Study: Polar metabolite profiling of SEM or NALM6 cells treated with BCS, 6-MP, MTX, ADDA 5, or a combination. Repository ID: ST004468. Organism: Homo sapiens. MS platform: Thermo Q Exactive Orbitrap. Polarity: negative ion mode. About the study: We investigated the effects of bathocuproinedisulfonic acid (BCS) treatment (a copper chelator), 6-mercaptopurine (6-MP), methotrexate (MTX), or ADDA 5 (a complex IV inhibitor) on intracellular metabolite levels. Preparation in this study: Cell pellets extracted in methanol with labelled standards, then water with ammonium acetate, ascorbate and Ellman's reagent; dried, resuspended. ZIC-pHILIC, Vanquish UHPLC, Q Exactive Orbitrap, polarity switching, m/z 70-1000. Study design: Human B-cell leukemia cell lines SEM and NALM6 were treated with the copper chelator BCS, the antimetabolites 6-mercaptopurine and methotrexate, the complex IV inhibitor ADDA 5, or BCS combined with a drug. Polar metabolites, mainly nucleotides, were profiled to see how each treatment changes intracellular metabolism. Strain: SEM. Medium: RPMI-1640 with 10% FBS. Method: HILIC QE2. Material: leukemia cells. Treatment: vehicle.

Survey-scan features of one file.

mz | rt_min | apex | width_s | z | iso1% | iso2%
338.073 | 10.40 | 3.6e5 | 4 | - | - | -
190.952 | 10.40 | 3.5e5 | 16 | - | - | -
558.097 | 10.40 | 3.2e5 | 8 | 1 | 46 | -
381.048 | 10.40 | 3.2e5 | 29 | - | - | -
86.987 | 10.40 | 2.7e5 | 6 | - | - | -
583.061 | 10.40 | 2.2e5 | 18 | - | - | -
185.987 | 10.40 | 2.1e5 | 10 | - | - | -
259.977 | 10.40 | 2.1e5 | 4 | - | - | -
236.998 | 10.40 | 1.8e5 | 11 | - | - | -
174.042 | 10.40 | 1.7e5 | 32 | - | - | -
619.038 | 10.40 | 1.6e5 | 16 | - | - | -
397.043 | 10.40 | 1.5e5 | 4 | - | - | -
637.049 | 10.40 | 1.4e5 | 16 | - | - | -
319.048 | 10.40 | 1.3e5 | 20 | - | - | -
172.026 | 10.40 | 1.3e5 | 7 | - | - | -
235.027 | 10.40 | 1.3e5 | 4 | - | - | -
234.062 | 10.42 | 1.9e5 | 28 | - | - | -
366.068 | 10.43 | 1.2e6 | 23 | 1 | 15 | 2
191.013 | 10.43 | 7.9e5 | 19 | - | - | -
504.009 | 10.43 | 5.2e5 | 7 | 1 | 22 | -
84.017 | 10.43 | 2.9e5 | 19 | - | - | -
755.079 | 10.43 | 2.8e5 | 15 | - | - | -
442.054 | 10.43 | 1.6e5 | 19 | - | - | -
344.032 | 10.43 | 1.5e5 | 3 | - | - | -
235.046 | 10.43 | 1.4e5 | 3 | - | - | -
580.078 | 10.43 | 1.4e5 | 9 | - | - | -
429.954 | 10.43 | 1.3e5 | 19 | - | - | -
240.052 | 10.43 | 1.3e5 | 4 | - | - | -
368.009 | 10.45 | 3.3e5 | 15 | 1 | 27 | -
615.017 | 10.45 | 2.8e5 | 7 | - | - | -
129.028 | 10.45 | 2.6e5 | 7 | - | - | -
191.091 | 10.45 | 2.6e5 | 7 | - | - | -
289.068 | 10.45 | 1.7e5 | 14 | - | - | -
183.031 | 10.45 | 1.7e5 | 21 | - | - | -
204.052 | 10.45 | 1.6e5 | 10 | - | - | -
229.036 | 10.45 | 1.3e5 | 3 | - | - | -
72.993 | 10.48 | 5.3e5 | 28 | - | - | -
170.047 | 10.48 | 4.0e5 | 16 | - | - | -
141.021 | 10.48 | 2.6e5 | 46 | - | - | -
216.052 | 10.48 | 2.5e5 | 18 | - | - | -
162.042 | 10.48 | 1.9e5 | 34 | - | - | -
151.052 | 10.48 | 1.8e5 | 18 | - | - | -
142.016 | 10.48 | 1.6e5 | 31 | - | - | -
440.998 | 10.50 | 6.5e5 | 13 | 1 | 20 | -
382.063 | 10.50 | 4.4e5 | 4 | 1 | 24 | -
633.027 | 10.50 | 1.6e5 | 11 | 1 | 21 | -
424.042 | 10.50 | 2.1e6 | 14 | - | - | -
399.042 | 10.50 | 1.0e6 | 13 | 1 | 23 | -
417.053 | 10.50 | 9.0e5 | 11 | 1 | 16 | -
233.012 | 10.50 | 3.7e5 | 8 | - | - | -
422.989 | 10.50 | 2.8e5 | 12 | - | - | -
114.021 | 10.50 | 1.6e5 | 40 | - | - | -
381.005 | 10.50 | 1.3e5 | 7 | - | - | -
421.024 | 10.52 | 3.9e5 | 18 | - | - | -
201.005 | 10.53 | 9.6e5 | 18 | - | - | -
122.026 | 10.53 | 1.8e5 | 36 | - | - | -
325.078 | 10.54 | 2.7e5 | 10 | - | - | -
426.042 | 10.55 | 1.3e6 | 12 | - | - | -
184.026 | 10.55 | 9.8e5 | 15 | - | - | -
166.016 | 10.55 | 5.4e5 | 15 | - | - | -
140.037 | 10.55 | 3.8e5 | 18 | - | - | -
574.091 | 10.55 | 3.3e5 | 14 | - | - | -
205.000 | 10.55 | 2.8e5 | 35 | - | - | -
456.993 | 10.55 | 2.5e5 | 12 | - | - | -
520.004 | 10.55 | 2.4e5 | 10 | 1 | 30 | -
518.975 | 10.55 | 2.0e5 | 11 | 1 | 13 | -
359.011 | 10.55 | 1.8e5 | 10 | - | - | -
171.140 | 10.55 | 1.8e5 | 140 | - | - | -
631.012 | 10.55 | 1.6e5 | 9 | 1 | 29 | -
439.035 | 10.55 | 1.5e5 | 13 | - | - | -
152.037 | 10.55 | 1.4e5 | 40 | - | - | -
437.019 | 10.57 | 1.8e6 | 12 | 1 | 12 | 5
228.997 | 10.57 | 1.3e6 | 15 | 1 | 5 | -
76.012 | 10.57 | 7.0e5 | 15 | - | - | -
119.000 | 10.57 | 4.9e5 | 25 | - | - | -
189.022 | 10.57 | 4.2e5 | 16 | - | - | -
77.013 | 10.57 | 2.5e5 | 15 | - | - | -
81.046 | 10.57 | 1.7e5 | 310 | - | - | -
598.104 | 10.57 | 1.5e5 | 11 | - | - | -
458.987 | 10.57 | 1.3e5 | 8 | - | - | -
304.982 | 10.57 | 1.3e5 | 12 | - | - | -
438.983 | 10.59 | 4.3e5 | 10 | 1 | 21 | -
596.073 | 10.59 | 2.5e5 | 16 | 1 | 32 | -
459.001 | 10.60 | 5.6e5 | 13 | 1 | 13 | -
190.073 | 10.60 | 3.0e5 | 29 | - | - | -
199.171 | 10.60 | 1.9e5 | 40 | - | - | -
409.033 | 10.60 | 1.9e5 | 6 | 1 | 30 | -
75.026 | 10.60 | 1.7e5 | 13 | - | - | -
118.052 | 10.60 | 1.6e5 | 16 | - | - | -
75.011 | 10.60 | 1.5e5 | 10 | - | - | -
200.975 | 10.60 | 1.3e5 | 15 | - | - | -
83.025 | 10.60 | 1.3e5 | 34 | - | - | -
453.994 | 10.62 | 3.4e5 | 11 | 1 | 20 | -
232.047 | 10.62 | 1.9e5 | 21 | - | - | -
260.041 | 10.62 | 1.8e5 | 14 | - | - | -
223.025 | 10.62 | 1.5e5 | 11 | - | - | -
242.031 | 10.62 | 1.3e5 | 17 | - | - | -
291.036 | 10.62 | 1.3e5 | 22 | - | - | -
154.982 | 10.65 | 3.7e5 | 16 | - | - | -
338.073 | 10.67 | 2.6e5 | 3 | - | - | -
337.089 | 10.67 | 1.4e5 | 28 | - | - | -
407.083 | 10.67 | 2.1e5 | 21 | - | - | -
261.109 | 10.67 | 1.6e5 | 10 | - | - | -
307.067 | 10.70 | 1.5e5 | 15 | - | - | -
333.059 | 10.72 | 5.0e5 | 12 | 1 | 16 | -
351.094 | 10.72 | 3.4e5 | 34 | - | - | -
602.988 | 10.74 | 2.0e5 | 4 | - | - | -
367.052 | 10.75 | 1.1e6 | 4 | 1 | 15 | -
323.062 | 10.75 | 8.3e5 | 17 | 1 | 12 | -
138.987 | 10.75 | 6.3e5 | 6 | - | - | -
385.063 | 10.75 | 5.9e5 | 4 | - | - | -
579.963 | 10.75 | 4.8e5 | 21 | - | - | -
177.030 | 10.75 | 3.7e5 | 7 | - | - | -
229.987 | 10.75 | 3.5e5 | 3 | - | - | -
276.073 | 10.75 | 3.4e5 | 4 | - | - | -
155.002 | 10.75 | 3.3e5 | 30 | - | - | -
135.058 | 10.75 | 3.2e5 | 6 | - | - | -
375.038 | 10.75 | 2.9e5 | 5 | - | - | -
110.992 | 10.75 | 2.4e5 | 21 | - | - | -
292.068 | 10.75 | 2.3e5 | 18 | - | - | -
393.048 | 10.75 | 2.2e5 | 5 | - | - | -
319.078 | 10.75 | 2.2e5 | 4 | 1 | 31 | -
276.987 | 10.75 | 1.9e5 | 4 | - | - | -
166.055 | 10.75 | 1.4e5 | 33 | - | - | -
421.099 | 10.75 | 1.3e5 | 15 | - | - | -
335.976 | 10.77 | 4.0e5 | 23 | 1 | 15 | 17
100.040 | 10.77 | 5.0e5 | 101 | - | - | -
382.063 | 10.77 | 4.5e5 | 4 | 1 | 21 | -
259.022 | 10.77 | 1.6e5 | 15 | - | - | -
426.938 | 10.77 | 1.4e5 | 36 | - | - | -
578.961 | 10.80 | 2.0e6 | 21 | - | - | -
392.016 | 10.80 | 1.1e6 | 20 | - | - | -
394.032 | 10.80 | 7.7e5 | 10 | - | - | -
198.987 | 10.80 | 2.7e5 | 16 | - | - | -
580.955 | 10.80 | 2.6e5 | 22 | 1 | 26 | -
116.984 | 10.80 | 1.7e5 | 43 | - | - | -
337.042 | 10.80 | 1.3e5 | 25 | - | - | -
379.966 | 10.82 | 3.4e5 | 24 | - | - | -
161.047 | 10.82 | 1.4e6 | 13 | 1 | 7 | -
362.005 | 10.82 | 7.7e5 | 9 | - | - | -
407.009 | 10.82 | 2.9e5 | 10 | - | - | -
453.089 | 10.82 | 2.7e5 | 23 | 1 | 23 | -
125.026 | 10.82 | 2.6e5 | 18 | - | - | -
369.032 | 10.82 | 2.4e5 | 15 | - | - | -
203.001 | 10.82 | 2.2e5 | 10 | - | - | -
321.027 | 10.82 | 1.7e5 | 22 | - | - | -
247.027 | 10.82 | 1.4e5 | 8 | - | - | -
349.022 | 10.84 | 8.8e5 | 11 | - | - | -
376.021 | 10.84 | 6.7e5 | 12 | - | - | -
365.054 | 10.84 | 2.9e5 | 10 | 1 | 14 | -
318.015 | 10.84 | 2.1e5 | 10 | - | - | -
257.981 | 10.85 | 2.2e6 | 3 | 1 | 13 | 20
101.025 | 10.85 | 1.6e6 | 25 | - | - | -
361.022 | 10.85 | 9.3e5 | 12 | 1 | 17 | -
319.012 | 10.85 | 7.8e5 | 9 | 1 | 12 | -
333.028 | 10.85 | 3.5e5 | 9 | 1 | 13 | 33
308.981 | 10.85 | 3.0e5 | 3 | - | - | -
276.987 | 10.85 | 2.8e5 | 3 | - | - | -
396.972 | 10.85 | 2.6e5 | 6 | - | - | -
348.026 | 10.85 | 2.3e5 | 15 | - | - | -
193.036 | 10.85 | 1.5e5 | 19 | - | - | -
410.988 | 10.85 | 1.5e5 | 13 | - | - | -
206.031 | 10.85 | 1.4e5 | 25 | - | - | -
291.017 | 10.85 | 1.4e5 | 10 | - | - | -
95.980 | 10.87 | 1.7e5 | 147 | - | - | -
105.024 | 10.87 | 1.4e5 | 10 | - | - | -
183.042 | 10.87 | 1.3e5 | 15 | - | - | -
273.073 | 10.90 | 1.6e6 | 13 | 1 | 11 | -
350.073 | 10.90 | 3.4e5 | 16 | - | - | -
359.007 | 10.90 | 2.2e5 | 12 | - | - | -
322.078 | 10.90 | 2.0e5 | 21 | - | - | -
116.037 | 10.90 | 1.7e5 | 107 | - | - | -
242.055 | 10.90 | 1.6e5 | 10 | - | - | -
229.036 | 10.90 | 1.4e5 | 16 | - | - | -
192.052 | 10.92 | 1.4e6 | 12 | 1 | 6 | -
345.058 | 10.92 | 8.1e5 | 13 | - | - | -
243.063 | 10.92 | 6.0e5 | 12 | 1 | 14 | -
365.037 | 10.92 | 5.7e5 | 13 | 1 | 15 | 16
236.042 | 10.92 | 2.4e5 | 12 | - | - | -
396.960 | 10.95 | 1.2e6 | 6 | 1 | 15 | -
465.089 | 10.95 | 1.2e6 | 14 | 1 | 22 | 6
338.073 | 10.95 | 5.0e5 | 9 | 1 | 15 | -
356.063 | 10.95 | 2.7e5 | 11 | - | - | -
229.987 | 10.95 | 2.7e5 | 4 | - | - | -
385.063 | 10.95 | 2.6e5 | 3 | - | - | -
360.026 | 10.95 | 2.6e5 | 15 | - | - | -
382.063 | 10.95 | 2.2e5 | 3 | - | - | -
260.993 | 10.95 | 2.2e5 | 5 | - | - | -
276.073 | 10.95 | 2.2e5 | 6 | - | - | -
109.042 | 10.95 | 2.1e5 | 49 | - | - | -
503.055 | 10.95 | 1.9e5 | 5 | - | - | -
213.052 | 10.95 | 1.8e5 | 21 | - | - | -
174.014 | 10.95 | 1.6e5 | 27 | - | - | -
121.042 | 10.95 | 1.6e5 | 25 | - | - | -
319.078 | 10.95 | 1.4e5 | 6 | - | - | -
96.970 | 10.97 | 1.0e6 | 62 | - | - | -
170.995 | 10.97 | 7.6e5 | 12 | - | - | -
138.987 | 10.97 | 3.8e5 | 6 | - | - | -
201.053 | 10.97 | 1.4e5 | 16 | - | - | -
123.058 | 10.97 | 1.4e5 | 34 | - | - | -
321.047 | 11.00 | 7.9e5 | 12 | 1 | 12 | -
88.988 | 11.00 | 5.6e5 | 27 | - | - | -
266.088 | 11.00 | 5.5e5 | 11 | 1 | 10 | -
78.959 | 11.00 | 2.3e5 | 22 | - | - | -
237.026 | 11.00 | 1.9e5 | 14 | - | - | -
149.010 | 11.00 | 1.8e5 | 12 | - | - | -
289.033 | 11.00 | 1.6e5 | 10 | - | - | -
452.050 | 11.00 | 1.5e5 | 13 | - | - | -
257.042 | 11.00 | 1.5e5 | 12 | - | - | -
389.017 | 11.01 | 3.2e5 | 11 | - | - | -
118.016 | 11.02 | 2.7e5 | 15 | - | - | -
146.011 | 11.02 | 2.2e5 | 10 | - | - | -
213.079 | 11.02 | 1.5e5 | 40 | - | - | -
218.031 | 11.02 | 1.3e5 | 10 | - | - | -
115.041 | 11.04 | 1.5e5 | 74 | - | - | -
365.084 | 11.07 | 1.5e6 | 14 | 1 | 14 | -
332.063 | 11.07 | 6.1e5 | 19 | - | - | -
227.202 | 11.07 | 1.7e5 | 9 | - | - | -
452.993 | 11.07 | 1.7e5 | 4 | - | - | -
306.083 | 11.07 | 1.6e5 | 12 | - | - | -
171.031 | 11.07 | 1.5e5 | 13 | - | - | -
333.047 | 11.07 | 1.4e5 | 19 | - | - | -
135.026 | 11.09 | 1.8e6 | 9 | - | - | -
409.044 | 11.09 | 3.3e5 | 4 | - | - | -
382.063 | 11.09 | 2.0e5 | 6 | - | - | -
151.995 | 11.09 | 1.4e5 | 36 | - | - | -
737.982 | 11.12 | 5.5e5 | 15 | - | - | -
208.047 | 11.12 | 3.7e5 | 13 | - | - | -
86.025 | 11.12 | 2.9e5 | 22 | - | - | -
311.062 | 11.12 | 2.2e5 | 13 | - | - | -
394.901 | 11.12 | 1.9e5 | 10 | - | - | -
423.248 | 11.12 | 1.6e5 | 12 | - | - | -
582.077 | 11.12 | 1.5e5 | 19 | - | - | -
423.070 | 11.12 | 1.5e5 | 19 | - | - | -
331.494 | 11.12 | 1.3e5 | 12 | - | - | -
437.019 | 11.14 | 1.7e6 | 39 | 1 | 15 | -
392.904 | 11.14 | 1.1e6 | 15 | - | - | -
367.486 | 11.14 | 7.2e5 | 9 | 2 | 32 | -
457.996 | 11.14 | 4.5e5 | 16 | - | - | -
439.985 | 11.14 | 3.1e5 | 7 | - | - | -
273.025 | 11.14 | 2.6e5 | 13 | - | - | -
440.998 | 11.14 | 2.3e5 | 14 | - | - | -
129.094 | 11.14 | 1.4e5 | 40 | - | - | -
530.959 | 11.14 | 1.3e5 | 16 | - | - | -
134.049 | 11.17 | 1.3e6 | 19 | - | - | -
157.013 | 11.17 | 6.9e5 | 46 | - | - | -
282.020 | 11.17 | 5.9e5 | 10 | 2 | 18 | -
264.474 | 11.17 | 5.6e5 | 13 | - | - | -
304.982 | 11.17 | 4.8e5 | 49 | - | - | -
78.959 | 11.17 | 4.6e5 | 21 | - | - | -
545.968 | 11.17 | 3.8e5 | 16 | - | - | -
587.980 | 11.17 | 2.6e5 | 11 | 1 | 25 | -
307.067 | 11.17 | 2.6e5 | 14 | - | - | -
516.974 | 11.17 | 2.1e5 | 10 | - | - | -
422.791 | 11.17 | 2.0e5 | 13 | 1 | 10 | -
105.758 | 11.17 | 1.8e5 | 24 | - | - | -
228.984 | 11.17 | 1.8e5 | 7 | - | - | -
281.464 | 11.17 | 1.7e5 | 14 | - | - | -
158.926 | 11.17 | 1.6e5 | 9 | - | - | -
944.007 | 11.17 | 1.3e5 | 10 | - | - | -
278.952 | 11.17 | 1.3e5 | 6 | - | - | -
438.982 | 11.19 | 1.2e6 | 12 | - | - | -
647.006 | 11.19 | 9.5e5 | 10 | 1 | 26 | -
393.906 | 11.19 | 1.8e5 | 12 | - | - | -
117.021 | 11.19 | 1.8e6 | 16 | - | - | -
415.037 | 11.19 | 1.6e6 | 21 | 1 | 18 | -
87.009 | 11.19 | 1.4e6 | 24 | - | - | -
351.038 | 11.19 | 1.4e6 | 43 | - | - | -
88.988 | 11.19 | 1.2e6 | 15 | - | - | -
307.048 | 11.19 | 1.1e6 | 19 | 1 | 12 | -
72.993 | 11.19 | 6.8e5 | 12 | - | - | -
363.069 | 11.19 | 6.4e5 | 29 | - | - | -
534.970 | 11.19 | 6.0e5 | 15 | 1 | 25 | 14
71.014 | 11.19 | 5.0e5 | 31 | - | - | -
306.052 | 11.19 | 3.0e5 | 10 | - | - | -
447.992 | 11.19 | 1.6e5 | 10 | - | - | -
205.160 | 11.19 | 1.5e5 | 6 | - | - | -
598.104 | 11.19 | 1.4e5 | 16 | - | - | -
96.009 | 11.19 | 1.4e5 | 99 | - | - | -
279.053 | 11.22 | 9.9e5 | 32 | - | - | -
155.001 | 11.22 | 2.9e5 | 13 | - | - | -
458.040 | 11.22 | 2.8e5 | 12 | - | - | -
427.026 | 11.22 | 2.6e5 | 12 | - | - | -
281.051 | 11.22 | 2.2e5 | 13 | - | - | -
256.237 | 11.22 | 2.1e5 | 12 | - | - | -
546.969 | 11.22 | 1.4e5 | 10 | - | - | -
517.475 | 11.22 | 1.3e5 | 4 | - | - | -
135.026 | 11.24 | 1.5e6 | 12 | - | - | -
135.027 | 11.24 | 1.3e6 | 12 | - | - | -
379.033 | 11.24 | 1.1e6 | 31 | - | - | -
350.042 | 11.24 | 4.0e5 | 42 | - | - | -
378.037 | 11.24 | 3.4e5 | 28 | - | - | -
278.057 | 11.24 | 2.3e5 | 17 | - | - | -
135.047 | 11.24 | 2.0e5 | 4 | - | - | -
757.967 | 11.24 | 1.9e5 | 21 | - | - | -
563.936 | 11.24 | 1.7e5 | 12 | 1 | 51 | -
422.797 | 11.24 | 1.3e5 | 12 | - | - | -
303.036 | 11.26 | 2.5e5 | 24 | 1 | 26 | -
402.995 | 11.26 | 6.1e5 | 15 | - | - | -
266.052 | 11.26 | 2.4e5 | 15 | - | - | -
213.079 | 11.26 | 1.9e5 | 452 | - | - | -
334.042 | 11.29 | 3.6e5 | 11 | - | - | -
104.036 | 11.29 | 2.6e5 | 15 | - | - | -
135.074 | 11.31 | 8.3e5 | 15 | - | - | -
134.990 | 11.31 | 7.9e5 | 18 | - | - | -
199.171 | 11.31 | 1.8e5 | 447 | - | - | -
135.048 | 11.31 | 1.7e5 | 13 | - | - | -
199.992 | 11.31 | 1.3e5 | 46 | - | - | -
602.988 | 11.33 | 4.7e5 | 3 | - | - | -
382.063 | 11.33 | 4.1e5 | 3 | - | - | -
364.992 | 11.33 | 3.9e5 | 3 | 1 | 19 | -
363.038 | 11.33 | 3.8e5 | 20 | - | - | -
391.033 | 11.33 | 3.7e5 | 6 | - | - | -
409.044 | 11.33 | 2.8e5 | 3 | - | - | -
362.085 | 11.33 | 2.6e5 | 4 | - | - | -
260.993 | 11.33 | 2.1e5 | 3 | - | - | -
276.988 | 11.33 | 2.1e5 | 3 | - | - | -
380.064 | 11.33 | 1.7e5 | 18 | - | - | -
229.987 | 11.33 | 1.6e5 | 3 | - | - | -
424.055 | 11.33 | 1.3e5 | 9 | - | - | -
368.008 | 11.34 | 9.6e5 | 12 | - | - | -
291.083 | 11.34 | 3.3e5 | 34 | - | - | -
309.047 | 11.34 | 3.2e5 | 15 | - | - | -
352.041 | 11.34 | 1.8e5 | 41 | - | - | -
161.027 | 11.34 | 1.7e5 | 9 | - | - | -
112.989 | 11.34 | 1.5e5 | 12 | - | - | -
380.036 | 11.34 | 1.4e5 | 25 | - | - | -
176.021 | 11.34 | 1.4e5 | 15 | - | - | -
130.016 | 11.34 | 1.3e5 | 55 | - | - | -
346.056 | 11.36 | 1.8e5 | 31 | - | - | -
576.031 | 11.36 | 1.5e5 | 12 | - | - | -
129.057 | 11.36 | 1.4e5 | 7 | - | - | -
369.012 | 11.38 | 1.5e5 | 12 | - | - | -
135.026 | 11.39 | 8.0e5 | 12 | - | - | -
127.005 | 11.39 | 6.5e5 | 6 | - | - | -
357.970 | 11.39 | 6.2e5 | 15 | 1 | 22 | 11
335.074 | 11.39 | 5.5e5 | 13 | - | - | -
96.960 | 11.39 | 5.1e5 | 24 | - | - | -
317.015 | 11.39 | 2.7e5 | 13 | - | - | -
129.094 | 11.39 | 1.3e5 | 37 | - | - | -
132.032 | 11.41 | 1.3e6 | 12 | - | - | -
175.037 | 11.41 | 8.6e5 | 12 | - | - | -
241.012 | 11.41 | 4.5e5 | 12 | - | - | -
106.024 | 11.41 | 1.9e5 | 22 | - | - | -
228.997 | 11.44 | 1.1e6 | 41 | - | - | -
135.027 | 11.44 | 7.8e5 | 7 | - | - | -
459.001 | 11.44 | 5.3e5 | 30 | 1 | 17 | -
78.959 | 11.44 | 2.0e5 | 6 | - | - | -
667.025 | 11.44 | 1.4e5 | 27 | - | - | -
424.055 | 11.44 | 1.3e5 | 6 | - | - | -
257.981 | 11.46 | 9.4e5 | 4 | - | - | -
602.987 | 11.46 | 1.7e5 | 4 | - | - | -
201.053 | 11.46 | 8.3e5 | 12 | - | - | -
261.949 | 11.49 | 8.5e5 | 15 | 1 | 9 | 11
76.970 | 11.49 | 4.1e5 | 49 | - | - | -
372.003 | 11.49 | 2.3e5 | 13 | - | - | -
351.057 | 11.49 | 1.4e5 | 28 | - | - | -
580.026 | 11.49 | 1.4e5 | 12 | 1 | 12 | -
341.073 | 11.51 | 9.3e5 | 12 | 1 | 13 | 4
144.032 | 11.51 | 2.1e5 | 42 | - | - | -
170.011 | 11.51 | 1.6e5 | 54 | - | - | -
197.098 | 11.51 | 1.3e5 | 7 | - | - | -
99.009 | 11.54 | 5.7e5 | 12 | - | - | -
135.072 | 11.54 | 3.5e5 | 9 | - | - | -
146.019 | 11.54 | 2.0e5 | 48 | - | - | -
162.042 | 11.54 | 1.3e5 | 18 | - | - | -
362.995 | 11.56 | 1.4e5 | 27 | - | - | -
421.043 | 11.56 | 8.7e5 | 26 | - | - | -
303.084 | 11.56 | 8.6e5 | 11 | 1 | 14 | -
96.960 | 11.56 | 7.8e5 | 6 | - | - | -
285.073 | 11.56 | 6.5e5 | 10 | - | - | -
154.976 | 11.56 | 2.4e5 | 15 | - | - | -
184.987 | 11.56 | 1.4e5 | 12 | - | - | -
239.004 | 11.56 | 1.3e5 | 18 | - | - | -
404.028 | 11.58 | 1.6e6 | 22 | 1 | 15 | -
237.026 | 11.58 | 3.6e5 | 24 | - | - | -
451.073 | 11.58 | 3.1e5 | 16 | - | - | -
360.058 | 11.58 | 1.4e5 | 21 | - | - | -
357.047 | 11.58 | 1.4e5 | 12 | - | - | -
135.026 | 11.59 | 6.0e5 | 13 | - | - | -
350.054 | 11.59 | 2.1e5 | 17 | - | - | -
368.977 | 11.61 | 1.5e5 | 11 | - | - | -
206.031 | 11.61 | 9.0e5 | 16 | - | - | -
158.011 | 11.61 | 2.1e5 | 40 | - | - | -
214.017 | 11.61 | 1.9e5 | 31 | - | - | -
245.031 | 11.61 | 1.6e5 | 14 | - | - | -
403.032 | 11.63 | 4.5e5 | 21 | - | - | -
334.010 | 11.64 | 1.3e6 | 10 | - | - | -
263.022 | 11.64 | 5.2e5 | 12 | - | - | -
99.009 | 11.64 | 5.0e5 | 7 | - | - | -
88.004 | 11.64 | 3.2e5 | 94 | - | - | -
235.046 | 11.64 | 3.1e5 | 15 | - | - | -
365.018 | 11.64 | 2.2e5 | 12 | 1 | 24 | -
246.991 | 11.64 | 2.2e5 | 8 | - | - | -
316.012 | 11.64 | 1.7e5 | 10 | - | - | -
383.017 | 11.64 | 1.4e5 | 28 | - | - | -
403.044 | 11.64 | 1.4e5 | 16 | - | - | -
258.985 | 11.64 | 1.3e5 | 4 | - | - | -
229.987 | 11.64 | 1.3e5 | 4 | - | - | -
334.022 | 11.66 | 3.1e5 | 12 | - | - | -
